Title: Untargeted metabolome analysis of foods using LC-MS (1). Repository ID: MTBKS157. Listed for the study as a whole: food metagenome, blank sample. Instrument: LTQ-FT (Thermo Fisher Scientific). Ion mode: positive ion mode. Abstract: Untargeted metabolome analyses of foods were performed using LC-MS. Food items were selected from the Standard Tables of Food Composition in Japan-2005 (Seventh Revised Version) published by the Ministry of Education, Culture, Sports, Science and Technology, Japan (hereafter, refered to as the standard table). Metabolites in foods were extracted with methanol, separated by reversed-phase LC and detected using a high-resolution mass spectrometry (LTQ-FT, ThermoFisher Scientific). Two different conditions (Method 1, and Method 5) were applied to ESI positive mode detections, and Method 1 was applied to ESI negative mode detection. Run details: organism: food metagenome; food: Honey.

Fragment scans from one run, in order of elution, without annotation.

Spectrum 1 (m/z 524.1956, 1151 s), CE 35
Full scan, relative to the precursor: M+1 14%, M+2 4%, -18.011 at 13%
strong (>30%): 182.0478 506.0571
medium (5-30%): 165.0074 440.2821 353.1703
weak (<5%): 344.1085 343.4201 379.2092 512.3702 488.4582

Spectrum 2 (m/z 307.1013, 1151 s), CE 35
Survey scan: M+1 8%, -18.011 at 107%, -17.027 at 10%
strong (>30%): 288.9327
medium (5-30%): 270.9938 261.0014 145.0186 278.9143 252.9063 162.9108 228.8005 240.9448 181.0028 258.9186
weak (<5%): 243.1700 247.0759 225.0562 198.9026 223.1041 227.1227 169.1578

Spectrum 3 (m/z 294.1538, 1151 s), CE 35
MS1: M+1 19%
strong (>30%): 276.1364

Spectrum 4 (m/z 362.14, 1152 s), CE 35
strong (>30%): 182.0616 272.0948
medium (5-30%): 344.2172 281.2741 165.0912 326.3482 332.1938 317.0202 327.1217 316.0742
weak (<5%): 343.0253 345.2314 200.1445 242.2188 333.1600 136.1218 122.8381 298.2726

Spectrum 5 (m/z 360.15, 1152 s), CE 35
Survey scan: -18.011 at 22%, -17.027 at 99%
strong (>30%): 324.9473 342.0018
medium (5-30%): 332.3189 288.8828 179.9467
weak (<5%): 162.8000 342.8526 258.8105 314.2241

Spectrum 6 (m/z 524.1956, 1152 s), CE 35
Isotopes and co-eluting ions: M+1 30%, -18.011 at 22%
strong (>30%): 181.9732
medium (5-30%): 506.3008 164.9133 505.3279 440.3151 487.9363 344.2427
weak (<5%): 362.1163 470.3463 439.0444 325.3462

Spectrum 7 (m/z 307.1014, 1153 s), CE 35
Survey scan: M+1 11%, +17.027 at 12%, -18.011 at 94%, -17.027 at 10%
strong (>30%): 288.9805 270.9141
medium (5-30%): 261.2014 145.0088 162.9474 242.8253 252.9244 240.9845 127.0548 247.1066
weak (<5%): 211.1652 258.8257 279.0000 222.8372 217.0878 298.7142 130.1570 117.1152

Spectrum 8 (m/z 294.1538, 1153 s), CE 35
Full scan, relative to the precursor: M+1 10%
strong (>30%): 276.1584

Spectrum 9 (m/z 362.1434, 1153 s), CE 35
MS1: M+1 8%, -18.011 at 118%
strong (>30%): 182.0676 272.2372
medium (5-30%): 327.0493 281.1771 344.1923 165.1163 345.2569 326.2182 136.0121 342.2988 289.2336
weak (<5%): 200.1127 328.7067 278.0496 300.3248 324.1654 229.1794 262.9989

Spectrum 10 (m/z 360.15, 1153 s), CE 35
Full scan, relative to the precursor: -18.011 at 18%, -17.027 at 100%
strong (>30%): 324.8569 342.0877
medium (5-30%): 332.1983 342.9334 288.8447 341.2309
weak (<5%): 162.9819 179.9967 198.1133 258.7292

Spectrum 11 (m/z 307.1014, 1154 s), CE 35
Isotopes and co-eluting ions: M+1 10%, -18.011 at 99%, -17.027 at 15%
strong (>30%): 289.0137 271.0353
medium (5-30%): 261.0648 144.9012 240.9535 199.0313 228.9714 243.0602 162.9481 253.1686 126.9554 278.9823
weak (<5%): 298.8012 181.1181 217.0157 210.9416 225.0322 222.9858

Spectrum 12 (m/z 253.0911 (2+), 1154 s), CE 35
strong (>30%): 234.9209 217.0032
medium (5-30%): 206.9367 199.0253 189.0367 193.0636 186.4946 225.1927 191.0387 205.0218 223.0396 127.0541
weak (<5%): 187.1126 170.8666 180.9168 169.0656 211.0767 96.9725

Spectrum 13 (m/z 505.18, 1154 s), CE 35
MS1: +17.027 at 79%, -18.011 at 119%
strong (>30%): 487.3793 486.3771 275.9511
medium (5-30%): 325.1278 343.2177 368.7865 386.2302 279.2500 360.1637 342.4041 489.4001 460.0733 253.0406 302.9793 460.8363 182.1472 258.1009 306.3256

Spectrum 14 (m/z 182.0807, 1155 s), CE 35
strong (>30%): 165.0267
medium (5-30%): 135.9535

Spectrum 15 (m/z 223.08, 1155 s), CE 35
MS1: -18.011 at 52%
strong (>30%): 204.9993 176.9176 187.0210
medium (5-30%): 168.9529 192.9939 158.9110 97.0345
weak (<5%): 164.8002 181.0241 162.9961 207.1377 138.8374 146.9626 195.0132 80.8933 144.8764 110.9723 135.0019

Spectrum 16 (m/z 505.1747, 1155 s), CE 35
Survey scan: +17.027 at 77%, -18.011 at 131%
strong (>30%): 487.2371 486.3911
medium (5-30%): 494.3615 469.2903 323.8629 306.0638 468.2633 342.4199 182.1201 451.7861 277.1072 324.8341 276.1830 416.1428 385.4312 392.2599 402.3118 415.1277

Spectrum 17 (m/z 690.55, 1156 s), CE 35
strong (>30%): 527.9627 672.4780 646.3068 665.8846 600.1508 524.2016 637.7652 332.2346 205.0067 528.7136
medium (5-30%): 673.1046 286.2378 492.0356 654.2852 510.1357

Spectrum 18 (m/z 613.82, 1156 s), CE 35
strong (>30%): 451.1706 595.2332 596.2780 443.1478 577.0783 558.7784 500.1708
medium (5-30%): 523.4493 578.4289 307.0452 484.3263 604.6597 435.3693 493.2010 386.1132 274.1336 355.2263 549.9745

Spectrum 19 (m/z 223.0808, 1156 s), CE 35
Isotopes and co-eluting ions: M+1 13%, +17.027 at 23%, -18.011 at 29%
strong (>30%): 204.9690 176.9063 187.0777
medium (5-30%): 195.0302 168.9717 207.0167 193.0643 158.8843 96.9631
weak (<5%): 127.0624 148.9226 162.9812 179.0392 164.9916 121.0609 144.9063 181.1318 175.0700

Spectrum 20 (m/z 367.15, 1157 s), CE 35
strong (>30%): 205.1071 349.1086
medium (5-30%): 188.1177 247.0251 331.2049 350.2932 229.1989 271.0078 204.1621 276.1862
weak (<5%): 313.0871 300.9864

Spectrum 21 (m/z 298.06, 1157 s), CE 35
strong (>30%): 288.9493 207.8991 280.0186
medium (5-30%): 162.9901 198.8039 144.9347 135.9352
weak (<5%): 271.8118 262.3080 251.1348 260.9829 212.2151

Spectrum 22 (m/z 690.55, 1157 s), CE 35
strong (>30%): 672.3471 600.4387 636.3748
medium (5-30%): 546.3697 531.5709 631.3758 510.6017

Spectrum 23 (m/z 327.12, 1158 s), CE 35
strong (>30%): 290.9716 309.0010
medium (5-30%): 272.9305 260.8548 317.8185 290.1598 250.9524 289.0101 164.9397 267.2438 269.9053 237.1664 281.0674 224.9662 249.1180 230.9323 213.0471
weak (<5%): 146.9163

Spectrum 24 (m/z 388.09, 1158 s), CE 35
strong (>30%): 379.1126 298.0189 370.2479
medium (5-30%): 207.9720
weak (<5%): 369.1504 288.8356 375.7704 346.8483 307.3438 379.8241 367.2858 226.0349 342.0787 280.1605 256.1540

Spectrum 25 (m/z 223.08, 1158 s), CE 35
strong (>30%): 204.9739 176.9552 186.9675
medium (5-30%): 96.9573 195.1258 193.0657 159.0422
weak (<5%): 163.0128 169.0117 166.9456 126.8997 192.1723 145.1185 141.0514 181.0601

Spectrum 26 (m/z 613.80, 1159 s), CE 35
strong (>30%): 595.2571
medium (5-30%): 269.9690 355.1104 534.4339 565.3066 495.2278 430.9855 469.2102 473.2306 483.9819 594.1401 410.2363 578.5219 596.8239 442.6890 451.4146 415.2570 433.3053

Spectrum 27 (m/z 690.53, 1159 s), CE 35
strong (>30%): 671.3579 636.3883 421.2375 510.0881 608.6483 673.2682
medium (5-30%): 377.2091 492.1552 324.8528 672.4140

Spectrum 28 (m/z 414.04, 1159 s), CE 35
strong (>30%): 324.0858 396.1723
medium (5-30%): 294.0878 378.0021
weak (<5%): 353.8680 252.0479 369.3568 213.1499 322.0851 236.3004

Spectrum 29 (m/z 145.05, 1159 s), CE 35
strong (>30%): 126.8723
medium (5-30%): 98.9265
weak (<5%): 84.9222 96.9569 114.8902

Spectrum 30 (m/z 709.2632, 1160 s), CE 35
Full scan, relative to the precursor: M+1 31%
strong (>30%): 367.1327
medium (5-30%): 529.0263 691.0516 547.1191
weak (<5%): 618.8498 205.0318 692.0900 569.1035 385.2371 409.1931 350.4044 349.1310 230.0907 530.4273 513.1922 682.3631 525.3417 469.3225

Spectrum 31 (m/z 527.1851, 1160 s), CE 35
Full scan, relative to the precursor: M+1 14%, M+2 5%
strong (>30%): 509.1998
medium (5-30%): 491.1929 347.0854 365.1158 473.3192
weak (<5%): 379.1792 329.1893

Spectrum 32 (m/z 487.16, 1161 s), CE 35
strong (>30%): 324.9911 306.0176 469.2403 288.8698 324.3035 468.4173
medium (5-30%): 477.7921 433.5058 181.9945 372.0805 451.2771 286.1814 258.8235 470.2926 271.1781 183.1026 306.7455 325.8531

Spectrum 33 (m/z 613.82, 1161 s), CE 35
strong (>30%): 433.2501 484.0940 362.3954 487.3191
medium (5-30%): 578.4496 566.6109 560.3712 595.2155 395.1555 434.2786 477.3215 429.3633 355.2007 596.6719 570.5811 252.9781 330.1642 287.2050

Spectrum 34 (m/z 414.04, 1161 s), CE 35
strong (>30%): 323.9981
medium (5-30%): 396.2230 294.0761 395.4284 378.1526 366.0325
weak (<5%): 236.0868 306.2130

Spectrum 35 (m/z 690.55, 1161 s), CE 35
strong (>30%): 672.0115 510.3788 676.2547
medium (5-30%): 668.7444 456.3282 348.3646 527.5280 347.0249 528.3992 641.3030 557.4272 491.7148 654.3643 508.9095 607.3196 265.2195 558.1502 631.0867

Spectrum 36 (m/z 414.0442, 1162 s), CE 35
strong (>30%): 324.0463
medium (5-30%): 396.1952 293.9776 395.4806
weak (<5%): 378.0724 305.9655

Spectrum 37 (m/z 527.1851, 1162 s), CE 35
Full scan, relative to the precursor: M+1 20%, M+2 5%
strong (>30%): 509.2630
medium (5-30%): 491.3207 365.1616 347.2410
weak (<5%): 473.2695 379.2582 329.2280

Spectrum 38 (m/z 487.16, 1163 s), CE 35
strong (>30%): 324.8021 469.0776 306.1642 468.1970 288.9895 451.2050
medium (5-30%): 367.0009 270.8323 450.2511 396.4709 276.9854 445.3651 307.0626 477.5574 456.6853 478.4893 426.9398 379.1174

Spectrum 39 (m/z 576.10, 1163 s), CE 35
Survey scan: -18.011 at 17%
strong (>30%): 558.2941 486.2342 395.9637 456.1340 557.4486
medium (5-30%): 414.3846 522.2606 566.8727 539.6888 323.0908 288.0313 232.0329 495.1841 532.4023 530.5547 543.1512 467.9814 437.2797

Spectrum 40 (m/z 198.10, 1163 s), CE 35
strong (>30%): 179.9531
medium (5-30%): 180.9236
weak (<5%): 111.9665

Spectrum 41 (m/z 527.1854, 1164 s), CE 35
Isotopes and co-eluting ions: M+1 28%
strong (>30%): 509.1895
medium (5-30%): 491.2304 365.1544 347.2104 473.3386
weak (<5%): 379.3160 329.1143

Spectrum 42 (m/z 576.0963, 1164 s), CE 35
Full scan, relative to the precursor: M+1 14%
strong (>30%): 486.0387 558.2971
medium (5-30%): 557.6690 324.0927 540.1118 548.4792 414.0477 455.9299 544.6509 443.9672 494.4539 396.1802 527.9468 522.3893
weak (<5%): 378.2092 185.9726 426.2159 468.2388

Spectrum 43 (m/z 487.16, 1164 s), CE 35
strong (>30%): 325.0421 468.8855 397.0754 469.5235 306.1514
medium (5-30%): 352.2873 288.2993 289.0292 366.8737 478.4706 268.3229 462.0663 306.9917 378.9654 442.0758 414.7581 450.8789 315.7188

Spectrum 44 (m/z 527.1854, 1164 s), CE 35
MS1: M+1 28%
strong (>30%): 510.1409
medium (5-30%): 492.3295 366.2082 474.2471
weak (<5%): 348.3282 347.0542 365.1954

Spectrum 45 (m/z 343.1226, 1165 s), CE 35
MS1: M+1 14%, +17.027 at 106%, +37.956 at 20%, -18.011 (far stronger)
strong (>30%): 325.1569
medium (5-30%): 289.1159 271.0895 308.2872 228.9582 326.1537 156.9883 167.1952 277.2996 201.1016 279.3369 181.1271 163.0558
weak (<5%): 227.2484 216.7668 235.0432

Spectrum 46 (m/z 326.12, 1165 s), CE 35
strong (>30%): 289.8500
medium (5-30%): 308.0614 271.9665 162.8224 269.1205 260.0115 289.1490 259.2854 163.8714 253.9031 145.9319 144.8329
weak (<5%): 127.0846 235.9806 223.7802 268.2009 273.0468 241.8114

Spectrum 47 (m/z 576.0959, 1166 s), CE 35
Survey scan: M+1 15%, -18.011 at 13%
strong (>30%): 486.1312 557.4908 558.3701
medium (5-30%): 456.1060 396.0226 540.1088 324.0157 413.8395 539.2651 429.2252 306.0840 413.0363 275.9915 495.3754
weak (<5%): 522.1467 371.8990 521.1990 467.9203

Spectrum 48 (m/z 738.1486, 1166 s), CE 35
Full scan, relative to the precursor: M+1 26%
strong (>30%): 648.0262 486.1886 395.8671 719.5539 702.1727 456.1710
medium (5-30%): 640.2192 558.1871 467.9866 701.3614 566.8211 496.2256 522.6707 504.5425 367.8145 605.3667 574.2862

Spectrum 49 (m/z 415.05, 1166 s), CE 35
strong (>30%): 325.0347 324.1826 397.2333
medium (5-30%): 295.0404 396.1990 253.1024 331.3165
weak (<5%): 307.0052 294.0265 378.1174 361.0386 363.9871 388.4207 385.6761 379.1350 355.0048

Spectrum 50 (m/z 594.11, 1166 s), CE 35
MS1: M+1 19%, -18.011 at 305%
strong (>30%): 540.5327 575.7567 358.2863 576.6141 510.0597
medium (5-30%): 502.2556 486.2147 493.8890

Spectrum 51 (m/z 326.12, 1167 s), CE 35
strong (>30%): 269.2572 289.8854 308.1000
medium (5-30%): 268.1879 271.9486 270.2634 289.1187 260.0224 280.1891 259.2813 254.0528 163.9616 290.9478 236.1201 298.2183
weak (<5%): 144.8663 266.0704 272.8800

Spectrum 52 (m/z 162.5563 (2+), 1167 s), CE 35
strong (>30%): 144.8493 116.8928
medium (5-30%): 134.8828 126.9197 114.8917 96.9031
weak (<5%): 84.9033 102.6480 98.9125 106.9014

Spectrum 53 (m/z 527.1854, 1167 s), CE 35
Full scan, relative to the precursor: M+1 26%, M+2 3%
strong (>30%): 510.2285
medium (5-30%): 492.3931 474.2464 366.2304
weak (<5%): 348.2776 380.0905 408.1018

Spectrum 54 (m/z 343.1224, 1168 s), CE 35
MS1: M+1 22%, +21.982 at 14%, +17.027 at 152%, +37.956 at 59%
strong (>30%): 324.9529
medium (5-30%): 307.0571 289.0762 325.9989 253.1053 271.1625 259.0142 199.1238 181.0333
weak (<5%): 216.9581 277.2195 233.0473 223.2185 308.1705 301.2162 165.0551 329.2289 163.0462

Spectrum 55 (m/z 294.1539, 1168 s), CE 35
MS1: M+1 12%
strong (>30%): 277.1469
weak (<5%): 234.8195 249.1010 259.1181

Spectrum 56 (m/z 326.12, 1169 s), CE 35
strong (>30%): 289.8832 269.2332 308.0259
medium (5-30%): 272.0168 270.2267 268.1581 289.1043 259.8115 162.8335 236.0647 253.9600 163.9482 128.0659 316.8504 280.3210
weak (<5%): 298.1990 230.0513 194.2324

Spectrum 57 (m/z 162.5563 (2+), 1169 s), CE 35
strong (>30%): 144.9373 116.9587
medium (5-30%): 134.8540 114.9394 126.9588 96.9412
weak (<5%): 84.9818 99.0473 102.8327

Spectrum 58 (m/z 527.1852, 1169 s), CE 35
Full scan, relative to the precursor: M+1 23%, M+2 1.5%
strong (>30%): 510.2741
medium (5-30%): 492.2628 366.2208 474.2198 348.1361
weak (<5%): 347.2021 380.1554

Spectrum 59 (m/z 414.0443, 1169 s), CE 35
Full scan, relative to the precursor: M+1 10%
strong (>30%): 324.9962 397.2007
medium (5-30%): 378.9392 294.8691 323.9077 331.2045 397.9256 133.0434 307.0580
weak (<5%): 252.9190 355.1119 141.1465 371.0879 352.1899 302.1866 369.9027

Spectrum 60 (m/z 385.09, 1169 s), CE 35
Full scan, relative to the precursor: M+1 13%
strong (>30%): 367.0744 294.9169 325.1166 277.0034 349.1161
medium (5-30%): 259.0739 337.0424 294.2249 348.4259
weak (<5%): 264.9283 319.1063 306.9959 357.1789 331.0496 376.7982

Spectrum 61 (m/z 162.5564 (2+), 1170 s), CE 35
strong (>30%): 144.9266 116.9447
medium (5-30%): 134.8620 126.8348 114.8389 96.9758
weak (<5%): 84.9798 102.7759 98.8891 106.9068

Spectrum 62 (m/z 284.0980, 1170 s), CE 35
strong (>30%): 152.0196
weak (<5%): 266.1937 238.1538

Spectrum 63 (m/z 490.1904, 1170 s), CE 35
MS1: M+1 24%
strong (>30%): 472.1972
medium (5-30%): 310.2118 454.1510
weak (<5%): 166.0900 328.2325

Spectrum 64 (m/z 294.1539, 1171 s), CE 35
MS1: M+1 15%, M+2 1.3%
strong (>30%): 277.1205
weak (<5%): 249.2061

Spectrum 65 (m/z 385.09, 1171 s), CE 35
strong (>30%): 366.9808 294.8970 325.0620 276.9564
medium (5-30%): 349.2284 300.1380 258.9894 336.9309 307.1165 301.1442 265.0817
weak (<5%): 222.2264 264.0675 289.2826 288.0629 368.0173 330.1125 341.2719

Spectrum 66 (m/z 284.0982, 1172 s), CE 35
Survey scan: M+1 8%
strong (>30%): 151.9411

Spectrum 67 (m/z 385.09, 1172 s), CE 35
strong (>30%): 367.0164 294.9295 348.9296 325.0392 276.9755
medium (5-30%): 300.0634 307.0227 259.0896 336.9750 265.0005 301.0353
weak (<5%): 235.0657 312.7556 331.2996 289.0710 287.2142

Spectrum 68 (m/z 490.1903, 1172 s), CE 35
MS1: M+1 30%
strong (>30%): 472.2129
medium (5-30%): 310.1945 454.1693

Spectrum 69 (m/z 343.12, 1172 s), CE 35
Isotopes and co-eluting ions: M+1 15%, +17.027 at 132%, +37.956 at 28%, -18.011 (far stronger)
strong (>30%): 325.1901 324.1597
medium (5-30%): 289.0073 307.1127 198.8893 271.0844 277.0753 180.9682 180.1585 258.9734 255.2744 326.1930
weak (<5%): 315.1010 254.1258 233.2036 252.9882 283.2107 276.0616

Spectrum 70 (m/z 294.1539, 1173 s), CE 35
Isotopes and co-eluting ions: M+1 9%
strong (>30%): 277.1395
weak (<5%): 276.2222 259.0997

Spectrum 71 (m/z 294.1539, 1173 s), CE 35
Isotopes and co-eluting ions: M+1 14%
strong (>30%): 276.2206

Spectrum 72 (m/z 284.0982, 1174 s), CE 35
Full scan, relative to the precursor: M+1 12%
strong (>30%): 152.0188

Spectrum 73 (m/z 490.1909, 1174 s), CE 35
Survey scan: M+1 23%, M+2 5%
strong (>30%): 472.1956
medium (5-30%): 310.2227 454.1149
weak (<5%): 328.0176

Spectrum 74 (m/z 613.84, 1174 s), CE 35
strong (>30%): 595.2527 596.2624 451.2197
medium (5-30%): 484.0267 482.1316 355.2086 356.2266 409.2555 352.2506 559.1964 507.7928 452.2119 459.7147 272.3209 485.3882 281.1180 586.1755 433.4249
